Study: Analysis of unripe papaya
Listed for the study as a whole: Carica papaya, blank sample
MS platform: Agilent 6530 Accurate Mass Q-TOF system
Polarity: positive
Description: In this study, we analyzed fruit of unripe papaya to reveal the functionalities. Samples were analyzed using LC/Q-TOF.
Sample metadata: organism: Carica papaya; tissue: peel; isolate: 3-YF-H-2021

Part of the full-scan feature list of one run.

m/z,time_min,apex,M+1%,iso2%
189.965,11.47,1.2e3,-,-
100.934,11.48,1.3e3,-,-
98.979,11.48,1.2e3,-,-
204.987,11.51,1.2e3,-,-
140.954,11.51,2.5e3,-,-
99.926,11.51,1.3e3,-,-
157.966,11.51,2.4e3,-,-
140.956,11.51,2.2e3,-,-
159.969,11.52,1.2e3,-,-
154.967,11.53,1.5e3,-,-
186.963,11.53,1.5e3,-,-
100.933,11.53,1.4e3,-,-
176.025,11.53,1.2e3,-,-
130.926,11.54,1.4e3,-,-
142.961,11.54,1.6e3,-,-
98.977,11.54,1.3e3,-,-
70.958,11.54,1.1e3,-,-
191.956,11.57,1.3e3,-,-
249.995,11.57,2.7e3,-,-
139.964,11.57,1.8e3,-,-
172.972,11.58,1.3e3,-,-
189.968,11.60,1.2e3,-,-
113.965,11.60,1.4e3,-,-
191.953,11.63,1.8e3,-,-
143.959,11.63,1.7e3,-,-
189.963,11.64,1.3e3,-,-
172.969,11.65,1.2e3,-,-
130.926,11.66,1.3e3,-,-
204.983,11.66,1.2e3,-,-
100.934,11.67,1.3e3,-,-
154.965,11.68,1.2e3,-,-
172.972,11.68,1.2e3,-,-
122.053,11.69,2.5e3,-,-
156.973,11.71,1.2e3,-,-
98.973,11.71,1.2e3,-,-
142.962,11.72,1.8e3,-,-
143.960,11.72,1.5e3,-,-
116.053,11.72,1.8e3,-,-
189.968,11.72,1.2e3,-,-
959.961,11.73,1.9e3,-,-
140.955,11.74,2.4e3,-,-
154.967,11.74,1.2e3,-,-
131.929,11.75,1.2e3,-,-
121.138,11.77,1.6e3,-,-
150.045,11.77,1.4e3,-,-
126.964,11.77,1.2e3,-,-
140.955,11.77,2.7e3,-,-
959.968,11.77,1.4e3,-,-
98.978,11.78,1.3e3,-,-
186.965,11.78,1.2e3,-,-
331.104,11.79,1.2e3,-,-
99.926,11.80,1.2e3,-,-
315.106,11.82,2.1e3,-,-
170.044,11.84,1.8e3,-,-
463.975,11.85,1.6e3,-,-
139.966,11.86,1.7e3,-,-
189.966,11.86,1.2e3,-,-
140.953,11.87,2.3e3,-,-
384.017,11.87,1.3e3,-,-
111.983,11.87,1.2e3,-,-
204.981,11.88,1.4e3,-,-
331.101,11.89,1.3e3,-,-
154.967,11.90,1.3e3,-,-
383.011,11.90,2.4e3,-,-
99.927,11.90,1.1e3,-,-
204.984,11.90,1.1e3,-,-
505.002,11.92,1.2e3,-,-
199.999,11.92,1.8e3,-,-
156.971,11.93,1.2e3,-,-
99.925,11.93,1.2e3,-,-
169.050,11.93,2.8e3,-,-
100.936,11.93,1.2e3,-,-
959.963,11.94,1.9e3,-,-
130.926,11.95,1.6e3,-,-
186.961,11.95,1.5e3,-,-
91.054,11.95,1.3e3,-,-
189.961,11.95,1.2e3,-,-
157.965,11.96,1.8e3,-,-
315.108,11.97,2.5e3,-,-
113.964,12.01,1.6e3,-,-
100.933,12.01,1.5e3,-,-
140.954,12.03,2.6e3,-,-
143.959,12.03,1.7e3,-,-
189.968,12.05,1.4e3,-,-
331.103,12.07,1.3e3,-,-
142.962,12.08,1.8e3,-,-
139.964,12.09,1.5e3,-,-
98.975,12.09,1.4e3,-,-
100.936,12.09,1.3e3,-,-
186.962,12.10,1.5e3,-,-
130.926,12.10,1.5e3,-,-
157.999,12.10,2.2e3,-,-
100.932,12.13,1.2e3,-,-
172.974,12.14,1.2e3,-,-
128.952,12.14,2.8e3,-,-
159.969,12.15,1.2e3,-,-
191.954,12.17,2.4e3,-,-
114.983,12.17,1.6e3,-,-
111.984,12.19,1.3e3,-,-
143.957,12.20,1.3e3,-,-
